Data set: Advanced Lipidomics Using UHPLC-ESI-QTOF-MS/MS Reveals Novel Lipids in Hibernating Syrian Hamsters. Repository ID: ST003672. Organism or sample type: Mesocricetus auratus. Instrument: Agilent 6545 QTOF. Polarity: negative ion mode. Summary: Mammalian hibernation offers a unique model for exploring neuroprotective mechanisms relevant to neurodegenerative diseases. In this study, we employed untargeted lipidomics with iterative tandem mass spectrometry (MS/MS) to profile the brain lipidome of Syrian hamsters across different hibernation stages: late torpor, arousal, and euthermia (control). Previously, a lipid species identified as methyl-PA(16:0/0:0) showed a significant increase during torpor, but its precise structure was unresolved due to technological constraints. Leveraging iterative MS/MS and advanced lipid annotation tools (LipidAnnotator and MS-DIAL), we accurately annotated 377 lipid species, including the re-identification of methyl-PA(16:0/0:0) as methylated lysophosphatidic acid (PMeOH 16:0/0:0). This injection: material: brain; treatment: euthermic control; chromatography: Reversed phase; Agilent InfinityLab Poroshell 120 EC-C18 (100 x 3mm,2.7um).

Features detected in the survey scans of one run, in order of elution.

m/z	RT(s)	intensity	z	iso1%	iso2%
517.297	291	1.9e3	-	-	-
850.523	291	1.0e3	1	58	32
411.347	291	2.7e3	-	-	-
1208.573	291	1.0e3	2	117	-
427.342	292	5.1e3	1	25	-
419.312	292	1.8e3	1	35	-
435.294	292	1.0e3	-	-	-
471.280	293	1.9e3	-	-	-
820.513	293	1.4e3	1	60	-
770.498	293	1.1e3	1	54	-
518.298	293	9.7e2	-	-	-
102.931	293	9.3e2	-	-	-
917.538	294	1.6e3	-	-	-
916.472	295	2.7e3	2	91	-
421.305	295	2.6e3	1	32	46
834.585	296	4.0e3	1	45	18
383.352	296	4.0e3	-	-	-
865.502	296	3.5e3	1	55	27
901.543	297	1.0e3	1	64	-
1084.032	297	5.6e3	2	102	-
1136.024	297	1.8e3	2	120	-
336.326	297	1.2e3	-	-	-
1095.023	298	3.6e3	2	109	-
384.356	298	1.3e3	-	-	-
796.512	299	2.1e3	1	52	-
471.368	300	3.4e3	1	35	-
920.612	300	2.0e3	1	57	28
654.531	300	1.5e3	1	45	-
477.357	300	1.8e3	1	35	-
269.212	300	1.5e3	-	-	-
1137.506	300	9.7e2	2	76	-
127.076	300	9.4e2	-	-	-
780.517	301	2.0e3	1	47	-
1126.010	301	2.0e3	2	113	-
1167.010	301	1.6e3	2	121	-
641.509	301	9.7e2	-	-	-
1115.019	301	6.3e3	2	92	-
171.102	301	1.5e3	-	-	-
657.505	301	1.2e3	1	62	-
1156.019	302	2.5e3	2	108	-
187.097	302	1.4e3	-	-	-
841.504	302	1.4e3	1	56	-
479.371	302	9.7e2	-	-	-
405.338	304	8.0e3	1	28	-
669.603	304	2.7e3	1	40	-
641.571	304	2.5e3	1	44	-
431.335	304	1.8e3	1	39	54
478.337	304	1.0e3	-	-	-
607.420	305	3.6e3	1	45	13
638.535	305	1.6e3	-	-	-
447.294	305	1.6e3	-	-	-
239.067	305	1.5e3	-	-	-
583.375	305	9.6e2	-	-	-
758.533	305	9.3e2	1	55	-
497.343	305	9.0e2	-	-	-
778.501	306	1.7e3	1	59	-
917.539	306	1.3e3	1	53	-
520.351	306	1.1e3	-	-	-
762.506	307	1.1e3	1	54	-
537.378	309	1.6e3	1	39	-
228.938	309	1.2e3	-	-	-
519.347	309	2.5e3	-	-	-
850.580	310	5.1e3	1	55	-
834.585	310	4.3e3	1	50	16
167.975	310	1.2e3	-	-	-
916.588	310	1.1e3	1	62	-
932.583	311	1.6e3	1	43	-
901.543	311	9.5e2	1	61	-
754.503	312	1.5e3	1	47	-
788.523	313	1.8e3	1	64	21
805.521	313	1.1e3	-	-	-
513.335	313	2.0e3	-	-	-
551.013	313	9.5e2	-	-	-
804.518	314	2.2e3	-	-	-
461.362	314	1.4e3	-	-	-
855.503	315	1.4e3	-	-	-
517.297	316	1.8e3	-	-	-
774.528	316	1.1e3	1	58	-
1516.835	316	1.1e3	1	96	45
832.570	316	1.4e3	1	48	-
791.487	316	1.2e3	1	42	-
156.943	316	1.2e3	-	-	-
860.600	317	9.1e2	-	-	-
497.384	317	1.3e3	1	45	-
878.498	318	1.6e3	1	57	-
780.517	318	4.2e3	1	49	-
518.298	318	1.0e3	-	-	-
862.519	318	1.0e3	1	60	-
917.538	319	3.3e3	1	59	15
522.277	319	1.2e3	-	-	-
172.830	319	1.0e3	-	-	-
867.518	320	1.4e3	1	87	-
764.522	320	3.3e3	1	49	14
905.518	320	2.5e3	1	52	22
841.502	320	1.0e3	1	71	-
938.484	321	3.3e3	2	113	-
949.475	321	1.6e3	2	81	-
459.367	323	1.1e3	-	-	-
800.934	323	1.5e3	1	40	-
794.509	323	1.3e3	1	52	91
397.367	323	1.1e3	-	-	-
152.992	324	6.3e3	-	-	-
758.533	324	1.8e3	1	52	-
571.414	324	3.2e3	1	43	16
657.430	324	1.7e3	1	35	-
1062.967	324	1.2e3	1	46	-
607.391	324	9.8e2	1	47	-
126.058	324	9.4e2	-	-	-
405.285	324	9.0e2	-	-	-
767.487	325	3.3e3	1	50	-
1542.851	325	2.8e3	1	85	40
1000.485	325	2.3e3	1	29	-
1040.481	325	1.8e3	2	107	-
801.436	325	1.0e3	2	58	-
770.925	325	9.4e2	2	72	-
151.995	325	3.3e3	-	-	-
634.409	325	1.9e3	1	52	-
117.019	325	9.3e2	-	-	-
1062.465	326	1.1e3	-	-	-
633.407	327	9.6e2	-	-	-
425.363	327	4.6e3	1	31	-
901.544	327	1.3e3	1	75	-
872.563	328	9.6e2	1	58	-
854.501	328	9.3e2	-	-	-
597.430	328	3.7e3	1	42	15
660.425	328	2.4e3	1	35	-
683.446	328	2.1e3	1	35	-
881.518	328	1.6e3	1	67	-
470.277	329	5.1e3	-	-	-
999.481	329	3.6e3	2	115	-
1010.473	329	3.1e3	2	108	-
969.471	329	2.9e3	2	97	-
817.502	329	2.4e3	1	53	-
1051.473	329	2.0e3	2	104	-
1021.463	329	1.4e3	2	102	-
742.538	329	1.3e3	1	55	-
1000.985	329	1.1e3	-	-	-
101.060	329	9.7e2	-	-	-
468.282	330	7.5e3	-	-	-
171.065	330	2.0e3	-	-	-
781.521	330	1.9e3	-	-	-
981.467	330	1.4e3	1	36	-
819.516	330	1.3e3	-	-	-
1023.977	330	1.2e3	-	-	-
770.501	330	1.1e3	1	57	-
940.467	330	9.5e2	-	-	-
112.985	330	7.9e3	-	-	-
519.282	330	2.1e3	-	-	-
131.034	330	1.5e3	-	-	-
743.486	330	1.2e3	1	45	-
899.528	330	9.4e2	-	-	-
820.524	332	6.6e3	1	47	68
376.285	332	2.4e3	-	-	-
158.975	332	1.4e3	-	-	-
459.368	333	2.5e3	1	33	-
172.998	333	1.1e3	-	-	-
997.013	333	1.5e3	-	-	-
764.522	335	2.4e3	1	60	-
517.297	335	1.3e3	-	-	-
551.010	336	1.1e3	-	-	-
375.325	336	9.4e2	-	-	-
485.384	337	1.8e3	-	-	-
793.502	337	3.1e3	1	68	-
102.965	337	1.4e3	-	-	-
146.967	338	1.4e3	-	-	-
796.513	338	1.7e3	1	45	-
775.914	338	1.5e3	2	79	-
734.913	339	3.3e3	2	76	-
754.503	339	9.5e2	1	49	-
442.389	340	1.0e3	-	-	-
798.528	341	3.3e3	1	59	16
782.532	343	2.3e3	1	59	-
468.406	343	2.0e3	-	-	-
886.530	343	9.2e2	-	-	-
1098.048	344	2.5e3	2	106	-
1109.039	344	1.8e3	2	120	-
1150.040	344	9.7e2	2	98	-
1110.041	345	1.7e3	1	21	-
769.502	345	1.0e3	-	-	-
168.971	346	4.2e3	-	-	-
808.544	346	1.8e3	1	53	-
445.368	346	1.8e3	1	42	-
742.538	347	1.4e3	1	50	-
1077.042	349	4.9e3	2	115	-
439.378	349	3.1e3	1	35	-
1045.523	349	1.6e3	1	58	31
1127.527	349	9.3e2	1	62	-
1088.033	349	3.4e3	2	118	-
963.521	349	2.7e3	1	51	26
792.552	349	1.1e3	1	57	-
1129.033	350	1.8e3	2	124	-
788.523	350	9.7e2	1	56	-
856.651	350	1.6e3	-	-	-
411.383	350	1.2e3	1	34	-
816.519	352	1.3e3	1	52	-
780.522	353	3.1e3	1	54	-
764.523	353	2.7e3	1	43	-
781.478	353	1.2e3	-	-	-
473.385	353	3.4e3	1	37	-
733.549	353	2.0e3	1	43	17
